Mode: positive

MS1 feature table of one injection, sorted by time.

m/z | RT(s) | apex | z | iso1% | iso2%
604.538 | 958 | 7.0e1 | - | - | -
610.580 | 958 | 6.4e1 | - | - | -
616.542 | 958 | 5.1e1 | - | - | -
558.470 | 958 | 2.8e1 | - | - | -
525.474 | 958 | 2.7e1 | - | - | -
182.191 | 958 | 2.0e1 | - | - | -
701.623 | 958 | 2.0e1 | - | - | -
679.632 | 958 | 1.7e1 | - | - | -
546.463 | 959 | 3.8e1 | - | - | -
140.996 | 959 | 3.8e1 | - | - | -
541.523 | 959 | 2.7e1 | - | - | -
714.627 | 959 | 2.4e1 | - | - | -
521.460 | 959 | 1.9e1 | - | - | -
504.415 | 959 | 1.8e1 | - | - | -
582.554 | 959 | 7.0e1 | - | - | -
617.370 | 959 | 6.6e1 | - | - | -
243.882 | 959 | 3.2e1 | - | - | -
413.250 | 959 | 3.1e1 | - | - | -
186.973 | 959 | 3.0e1 | - | - | -
616.374 | 959 | 2.7e1 | - | - | -
142.996 | 959 | 1.9e1 | - | - | -
682.635 | 959 | 1.9e1 | - | - | -
588.506 | 960 | 6.0e1 | - | - | -
397.267 | 960 | 5.3e1 | - | - | -
141.986 | 960 | 4.2e1 | - | - | -
612.497 | 960 | 3.3e1 | - | - | -
611.583 | 960 | 3.0e1 | - | - | -
615.356 | 960 | 2.0e1 | - | - | -
158.970 | 960 | 2.0e1 | - | - | -
215.123 | 960 | 1.9e1 | - | - | -
619.393 | 960 | 1.7e1 | - | - | -
568.534 | 960 | 7.4e1 | - | - | -
397.274 | 960 | 4.4e1 | - | - | -
603.506 | 960 | 3.7e1 | - | - | -
628.537 | 960 | 3.4e1 | - | - | -
666.334 | 960 | 3.2e1 | - | - | -
649.611 | 960 | 3.1e1 | - | - | -
554.523 | 961 | 7.6e1 | - | - | -
648.597 | 961 | 6.5e1 | - | - | -
664.625 | 961 | 5.6e1 | - | - | -
228.190 | 961 | 4.4e1 | - | - | -
684.604 | 961 | 3.1e1 | - | - | -
494.429 | 961 | 2.3e1 | - | - | -
284.901 | 961 | 1.9e1 | - | - | -
410.226 | 961 | 1.4e1 | - | - | -
605.546 | 961 | 4.6e1 | - | - | -
587.485 | 961 | 2.6e1 | - | - | -
597.580 | 961 | 2.5e1 | - | - | -
113.021 | 961 | 2.3e1 | - | - | -
602.523 | 962 | 6.0e1 | - | - | -
389.251 | 962 | 5.1e1 | - | - | -
275.265 | 962 | 3.5e1 | - | - | -
927.189 | 962 | 2.1e1 | - | - | -
129.989 | 962 | 1.9e1 | - | - | -
559.321 | 962 | 1.3e1 | - | - | -
332.284 | 962 | 7.2e1 | 1 | 15 | -
662.607 | 962 | 5.6e1 | - | - | -
141.980 | 962 | 4.7e1 | - | - | -
294.280 | 962 | 4.5e1 | - | - | -
338.322 | 962 | 2.5e1 | - | - | -
632.564 | 963 | 7.1e1 | - | - | -
536.478 | 963 | 6.1e1 | - | - | -
623.589 | 963 | 3.6e1 | - | - | -
718.648 | 963 | 2.1e1 | - | - | -
530.433 | 963 | 1.5e1 | - | - | -
609.573 | 964 | 4.5e1 | - | - | -
642.541 | 964 | 4.2e1 | - | - | -
583.552 | 964 | 3.5e1 | - | - | -
111.523 | 964 | 3.4e1 | - | - | -
647.590 | 964 | 3.0e1 | - | - | -
641.549 | 964 | 2.4e1 | - | - | -
532.451 | 964 | 2.3e1 | - | - | -
698.617 | 964 | 2.2e1 | - | - | -
657.557 | 964 | 2.2e1 | - | - | -
618.555 | 964 | 7.7e1 | - | - | -
638.609 | 964 | 5.6e1 | - | - | -
616.534 | 964 | 5.2e1 | - | - | -
811.438 | 964 | 3.9e1 | - | - | -
672.588 | 964 | 3.7e1 | - | - | -
572.477 | 964 | 3.5e1 | - | - | -
629.529 | 964 | 3.0e1 | - | - | -
663.614 | 964 | 2.7e1 | - | - | -
141.958 | 964 | 2.4e1 | - | - | -
724.629 | 964 | 1.6e1 | - | - | -
110.021 | 964 | 1.3e1 | - | - | -
624.594 | 965 | 5.7e1 | - | - | -
644.570 | 965 | 4.9e1 | - | - | -
526.501 | 965 | 4.6e1 | - | - | -
510.473 | 965 | 4.4e1 | - | - | -
811.423 | 965 | 3.8e1 | - | - | -
714.639 | 965 | 2.3e1 | - | - | -
547.467 | 965 | 2.2e1 | - | - | -
500.487 | 965 | 1.7e1 | - | - | -
596.570 | 965 | 6.9e1 | - | - | -
704.642 | 965 | 2.9e1 | - | - | -
689.625 | 965 | 2.6e1 | - | - | -
804.501 | 965 | 1.8e1 | - | - | -
666.630 | 966 | 3.7e1 | - | - | -
532.443 | 966 | 3.1e1 | - | - | -
539.502 | 966 | 2.9e1 | - | - | -
